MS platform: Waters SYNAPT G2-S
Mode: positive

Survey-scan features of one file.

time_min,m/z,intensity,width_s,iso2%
10.20,284.295,2.7e3,16,-
10.20,363.249,1.4e3,20,-
10.20,565.386,1.3e3,23,-
10.20,360.244,1.3e3,245,-
10.20,331.209,9.9e2,229,-
10.20,383.314,9.5e2,35,-
10.20,320.864,7.7e2,56,-
10.20,691.496,6.9e2,33,-
10.20,540.799,3.8e2,100,-
10.20,338.108,3.0e2,101,-
10.25,182.058,1.0e3,108,-
10.25,427.340,5.2e2,28,-
10.25,471.367,4.5e2,36,-
10.25,114.092,4.2e2,254,-
10.25,326.887,4.2e2,37,-
10.25,148.113,3.9e2,92,-
10.25,165.139,3.4e2,184,-
10.25,388.851,3.1e2,28,-
10.33,495.339,1.6e3,21,-
10.33,179.064,1.3e3,245,-
10.33,305.156,4.8e2,57,-
10.39,349.271,1.2e3,25,-
10.39,152.023,7.2e2,105,-
10.39,350.269,5.9e2,52,-
10.39,284.823,3.9e2,41,-
10.39,361.245,3.2e2,36,-
10.39,533.219,3.2e2,141,-
10.39,577.246,3.0e2,36,-
10.39,331.228,2.0e2,33,-
10.47,152.119,7.4e2,192,-
10.47,336.836,5.1e2,40,-
10.47,155.155,4.0e2,28,-
10.47,156.081,3.8e2,28,-
10.47,184.112,3.8e2,45,-
10.47,684.199,3.7e2,141,-
10.47,271.116,3.5e2,48,-
10.47,231.252,3.4e2,33,-
10.47,327.252,3.3e2,36,-
10.47,259.152,3.1e2,60,-
10.47,698.778,2.7e2,33,-
10.47,380.899,2.5e2,28,-
10.47,329.209,2.5e2,33,-
10.47,487.323,2.4e2,32,-
10.53,524.360,3.0e3,16,-
10.53,139.087,4.6e2,68,-
10.53,151.124,4.5e2,233,-
10.53,343.170,3.3e2,52,-
10.53,845.702,3.1e2,43,-
10.53,702.868,2.8e2,20,-
10.53,168.114,2.8e2,20,-
10.59,174.083,8.0e2,132,-
10.59,239.089,7.8e2,130,-
10.59,285.131,6.6e2,68,-
10.59,175.133,5.8e2,72,-
10.59,705.508,5.0e2,45,-
10.59,634.876,4.6e2,193,-
10.59,802.795,4.4e2,129,-
10.59,135.092,3.8e2,182,-
10.59,621.274,3.0e2,28,-
10.59,149.072,2.5e2,43,-
10.67,495.304,1.7e3,20,-
10.67,734.811,7.2e2,40,-
10.67,149.024,4.5e2,16,-
10.67,766.762,4.0e2,129,-
10.67,221.075,2.9e2,41,-
10.67,235.131,2.8e2,32,-
10.67,163.087,2.5e2,25,-
10.67,188.119,2.4e2,56,-
10.72,180.114,4.2e2,192,-
10.72,489.193,2.8e2,96,-
10.72,834.745,2.5e2,32,-
10.72,557.092,2.3e2,16,-
10.80,553.380,2.4e3,16,-
10.80,213.146,9.2e2,265,-
10.80,326.378,8.0e2,162,-
10.80,215.089,7.8e2,161,-
10.80,561.365,5.9e2,28,-
10.80,277.105,4.3e2,124,-
10.80,621.376,4.0e2,32,-
10.80,614.811,3.6e2,141,-
10.80,134.097,2.8e2,43,-
10.86,304.299,4.6e2,109,-
10.86,572.833,4.1e2,88,-
10.86,410.855,4.0e2,16,-
10.86,191.131,3.4e2,89,-
10.86,259.094,2.7e2,48,-
10.86,637.245,2.7e2,28,-
10.94,201.074,1.5e3,242,-
10.94,148.087,9.4e2,113,-
10.94,109.077,8.2e2,242,-
10.94,582.862,8.2e2,134,-
10.94,677.471,5.0e2,36,-
10.94,177.114,4.8e2,197,-
10.94,190.912,4.8e2,149,-
10.94,402.358,4.8e2,138,-
10.94,199.096,3.5e2,129,-
10.94,803.650,3.2e2,48,-
10.94,382.318,3.1e2,43,-
10.94,396.872,3.1e2,105,-
10.94,792.762,2.9e2,40,-
10.94,395.240,2.8e2,15,-
10.94,787.674,2.3e2,32,-
10.94,443.333,2.1e2,23,-
11.00,258.280,9.2e2,100,-
11.00,498.900,7.1e2,101,-
11.00,272.154,3.7e2,48,-
11.00,642.823,2.9e2,32,-
11.06,582.402,2.6e3,15,-
11.06,261.131,1.2e3,254,-
11.06,224.030,6.2e2,202,-
11.06,226.159,5.7e2,242,-
11.06,258.139,4.0e2,56,-
11.06,624.847,3.7e2,68,-
11.06,257.102,3.0e2,28,-
11.06,760.821,2.8e2,56,-
11.06,422.883,2.8e2,53,-
11.06,388.393,2.7e2,53,-
11.06,658.795,2.4e2,71,-
11.06,309.205,2.0e2,48,-
11.06,828.811,2.0e2,28,-
11.13,441.297,3.7e3,28,11
11.13,315.178,1.1e3,161,-
11.13,182.058,8.2e2,164,-
11.13,724.774,3.5e2,56,-
11.13,152.108,3.2e2,32,-
11.13,750.793,3.2e2,45,-
11.13,175.098,2.6e2,48,-
11.13,838.834,2.6e2,64,-
11.19,457.271,2.9e3,28,21
11.19,218.920,5.1e2,113,-
11.19,377.178,4.3e2,28,-
11.19,750.781,3.9e2,101,-
11.19,684.207,3.8e2,49,-
11.19,289.069,3.7e2,202,-
11.19,354.894,3.2e2,136,-
11.19,219.111,3.1e2,35,-
11.19,692.831,2.9e2,43,-
11.19,166.135,2.4e2,84,-
11.19,217.083,2.3e2,36,-
11.27,301.142,7.0e2,84,-
11.27,167.081,5.9e2,89,-
11.27,130.066,5.9e2,200,-
11.27,410.850,5.4e2,32,-
11.27,430.388,5.1e2,53,-
11.27,488.873,4.2e2,136,-
11.27,204.125,3.5e2,25,-
11.27,279.194,3.5e2,51,-
11.27,845.690,3.4e2,89,-
11.27,284.331,3.4e2,61,-
11.27,789.636,3.3e2,96,-
11.33,611.424,1.5e3,12,-
11.33,436.859,9.6e2,76,-
11.33,608.945,7.7e2,23,-
11.33,786.825,5.0e2,133,-
11.33,283.225,4.9e2,80,-
11.33,229.069,4.9e2,257,-
11.33,147.092,3.6e2,189,-
11.33,412.853,2.3e2,43,-
11.41,273.167,3.2e3,245,-
11.41,279.094,1.5e3,249,-
11.41,230.248,1.4e3,197,-
11.41,201.111,5.8e2,81,-
11.41,178.134,4.5e2,93,-
11.41,148.113,3.7e2,144,-
11.41,556.857,3.3e2,69,-
11.41,192.114,2.9e2,61,-
11.41,621.274,2.3e2,35,-
11.41,177.139,2.3e2,23,-
11.41,371.162,2.3e2,40,-
11.47,509.323,3.4e3,25,-
11.47,462.861,1.2e3,136,-
11.47,471.288,6.7e2,15,-
11.47,327.253,4.9e2,84,-
11.47,792.770,4.4e2,116,-
11.47,352.102,3.7e2,169,-
11.47,308.209,3.6e2,64,-
11.47,455.313,3.6e2,25,-
11.47,776.790,3.5e2,144,-
11.47,179.130,3.3e2,33,-
11.47,347.131,3.2e2,88,-
11.47,221.165,2.9e2,76,-
11.47,291.158,2.3e2,25,-
11.52,110.072,9.7e2,84,-
11.52,761.569,6.0e2,40,-
11.52,289.154,5.4e2,144,-
11.52,100.077,3.5e2,68,-
11.52,207.125,3.3e2,48,-
11.52,249.049,3.2e2,76,-
11.52,312.261,2.7e2,20,-
11.52,162.113,2.6e2,40,-
11.52,771.609,2.6e2,45,-
11.52,221.115,2.3e2,51,-
11.52,168.080,1.8e2,28,-
11.60,677.438,9.7e2,20,-
11.60,787.583,7.8e2,25,-
11.60,367.151,5.5e2,20,-
11.60,274.170,5.2e2,157,-
11.60,227.126,4.8e2,177,-
11.60,181.096,4.0e2,112,-
11.60,745.596,3.0e2,33,-
11.60,341.272,2.6e2,43,-
11.66,317.121,2.2e3,241,-
11.66,257.136,1.5e3,242,-
11.66,640.440,7.3e2,21,-
11.66,638.468,7.0e2,12,-
11.66,152.082,3.1e2,51,-
11.66,302.078,3.1e2,124,-
11.66,708.814,2.2e2,43,-
11.74,173.108,3.0e2,96,-
11.74,577.242,2.9e2,25,-
11.80,304.301,4.9e2,73,-
11.80,333.335,3.8e2,164,-
11.80,175.099,3.7e2,31,-
11.80,163.123,3.3e2,20,-
11.80,380.899,2.9e2,36,-
11.80,240.004,2.9e2,137,-
11.80,180.101,2.3e2,28,-
11.80,593.218,2.2e2,48,-
11.88,171.150,1.8e3,262,-
11.88,469.327,9.1e2,31,-
11.88,187.095,7.9e2,164,-
11.88,125.072,7.6e2,210,-
11.88,381.112,6.7e2,36,-
11.88,377.121,5.8e2,197,-
11.88,485.300,4.9e2,36,-
11.88,410.850,4.7e2,56,-
11.88,150.977,4.6e2,160,-
11.88,336.128,3.8e2,35,-
11.88,194.130,3.7e2,132,-
11.88,292.071,3.5e2,36,-
11.88,350.268,3.4e2,44,-
11.88,104.071,3.1e2,149,-
11.88,844.773,2.7e2,40,-
11.88,192.175,2.7e2,28,-
11.88,426.828,2.6e2,48,-
11.93,271.188,1.1e3,245,-
11.93,421.232,4.6e2,73,-
11.93,733.536,4.5e2,51,-
11.93,803.653,3.3e2,51,-
11.93,241.175,3.2e2,51,-
11.93,188.118,3.0e2,23,-
11.93,356.189,2.8e2,32,-
11.99,125.108,1.5e3,230,-
11.99,373.121,1.2e3,36,-
11.99,220.111,5.8e2,56,-
11.99,360.363,4.3e2,212,-
11.99,425.134,4.0e2,31,-
11.99,444.245,3.6e2,44,-
11.99,719.520,3.2e2,31,-
11.99,171.063,3.1e2,104,-
11.99,422.882,2.7e2,81,-
12.07,357.147,1.8e3,36,-
12.07,301.162,9.7e2,129,-
12.07,669.965,7.3e2,16,-
12.07,285.204,6.4e2,194,-
12.07,478.838,5.0e2,84,-
12.07,313.237,3.8e2,44,-
12.07,151.087,3.7e2,152,-
12.07,130.159,3.2e2,60,-
12.07,362.151,2.8e2,48,-
12.13,162.103,7.9e2,213,-
12.13,355.070,6.4e2,20,-
12.13,255.120,5.4e2,200,-
12.13,389.095,3.8e2,36,-
12.13,164.108,3.4e2,61,-
12.13,154.098,2.9e2,20,-
12.13,692.834,2.8e2,33,-
12.13,152.109,1.9e2,40,-
12.21,171.100,1.5e3,254,-
12.21,333.095,6.1e2,200,-
12.21,598.839,4.6e2,28,-
12.21,258.140,3.1e2,28,-
12.21,190.109,2.9e2,51,-
12.21,177.139,2.8e2,33,-
12.21,231.098,2.7e2,48,-
12.26,161.108,4.4e2,169,-
12.26,245.135,4.2e2,72,-
12.26,371.129,3.6e2,20,-
12.26,193.109,2.7e2,20,-
12.26,182.191,2.6e2,25,-
12.26,308.206,2.5e2,51,-
12.26,377.177,2.2e2,49,-
12.34,705.130,2.8e3,15,49
12.34,233.079,1.0e3,222,-
12.34,355.152,7.7e2,15,-
12.34,283.225,5.0e2,48,-
12.34,303.104,4.0e2,68,-
12.34,316.181,3.1e2,36,-
12.34,261.075,2.1e2,25,-
12.40,125.083,3.0e3,249,-
12.40,381.110,7.3e2,242,-
12.40,402.356,5.5e2,117,-
12.40,329.193,4.4e2,152,-
12.40,259.152,4.1e2,89,-
12.40,207.124,3.3e2,23,-
12.40,349.182,2.9e2,56,-
12.40,163.123,2.8e2,43,-
12.40,413.323,2.4e2,53,-
12.46,122.097,1.7e3,193,-
12.46,355.284,9.0e2,65,-
12.46,326.380,6.8e2,72,-
12.46,215.090,6.7e2,84,-
12.46,305.154,4.0e2,56,-
12.46,139.989,3.6e2,53,-
12.46,327.249,3.5e2,48,-
12.46,277.105,3.4e2,32,-
12.46,317.138,3.4e2,36,-
12.46,221.115,2.3e2,40,-
12.46,435.169,2.2e2,61,-
12.54,375.214,1.4e3,242,-
12.54,610.189,7.3e2,40,-
12.54,325.272,4.9e2,61,-
12.54,192.176,3.5e2,60,-
12.54,312.258,3.3e2,48,-
12.54,834.747,3.3e2,68,-
12.54,204.125,2.9e2,56,-
12.54,171.063,2.8e2,41,-
12.54,124.077,2.8e2,35,-
12.54,178.098,2.7e2,81,-
12.54,206.191,2.6e2,33,-
12.54,262.113,2.2e2,28,-
12.54,400.819,2.0e2,33,-
12.60,243.121,1.3e3,140,-
12.60,111.092,1.0e3,213,-
12.60,150.103,7.3e2,242,-
12.60,550.628,4.6e2,61,-
12.60,189.052,4.5e2,76,-
12.60,149.108,4.2e2,104,-
12.60,153.115,4.1e2,72,-
12.60,666.816,4.0e2,72,-
12.60,156.082,3.2e2,20,-
12.60,178.160,3.0e2,105,-
12.60,815.702,2.7e2,44,-
12.60,181.117,2.4e2,32,-
12.67,199.181,1.3e3,238,-
12.67,245.100,1.2e3,189,-
12.67,271.152,1.2e3,101,-
12.67,230.146,7.3e2,44,-
12.67,274.174,4.6e2,28,-
12.67,313.234,4.5e2,84,-
12.67,327.228,3.9e2,33,-
12.67,135.092,3.8e2,43,-
12.67,154.098,2.6e2,28,-
12.73,259.116,4.6e2,238,-
12.73,318.124,4.2e2,81,-
12.73,493.226,2.0e2,40,-
12.81,332.331,1.3e3,242,-
12.81,138.103,1.1e3,238,-
12.81,164.118,7.5e2,32,-
12.81,149.083,5.4e2,73,-
12.81,284.331,3.9e2,25,-
12.81,313.162,3.9e2,73,-
12.81,165.103,3.8e2,197,-
12.81,691.486,3.2e2,64,-
12.81,691.505,2.0e2,36,-
12.87,354.285,8.2e2,160,-
12.87,174.081,5.9e2,28,-
12.87,166.109,4.9e2,112,-
12.87,304.299,4.4e2,64,-
12.87,166.135,2.9e2,32,-
12.87,445.169,2.9e2,20,-
12.87,401.141,2.8e2,53,-
12.87,200.144,1.8e2,32,-
12.93,216.129,5.9e2,254,-
12.93,421.148,5.2e2,61,-
12.93,229.105,5.0e2,129,-
12.93,164.120,4.3e2,45,-
12.93,382.315,4.2e2,144,-
12.93,251.126,3.5e2,177,-
12.93,577.245,3.3e2,56,-
12.93,377.207,2.9e2,36,-
12.93,299.183,2.8e2,33,-
12.93,141.103,2.4e2,92,-
13.01,123.092,1.6e3,237,-
13.01,137.108,8.8e2,185,-
13.01,153.103,5.4e2,28,-
13.01,368.425,4.6e2,84,-
13.01,250.178,3.8e2,84,-
13.01,813.603,2.3e2,25,-
13.06,361.147,1.3e3,245,-
13.06,150.128,6.5e2,96,-
13.06,114.894,4.6e2,160,-
13.06,134.097,4.4e2,121,-
13.14,405.173,8.1e2,250,-
13.14,410.854,5.9e2,21,-
13.14,264.844,5.7e2,25,-
13.14,287.147,5.5e2,69,-
13.14,426.830,5.5e2,32,-
13.14,289.128,5.3e2,25,-
13.14,421.230,4.9e2,32,-
13.14,818.671,3.9e2,48,-
13.14,359.203,3.7e2,64,-
13.14,386.843,3.7e2,140,-
13.14,317.139,3.5e2,20,-
13.20,102.129,2.9e3,17,-
13.20,483.179,2.5e3,20,-
13.20,368.871,1.5e3,17,-
13.20,216.923,1.4e3,32,-
13.20,779.151,1.3e3,13,-
13.20,248.871,1.2e3,65,-
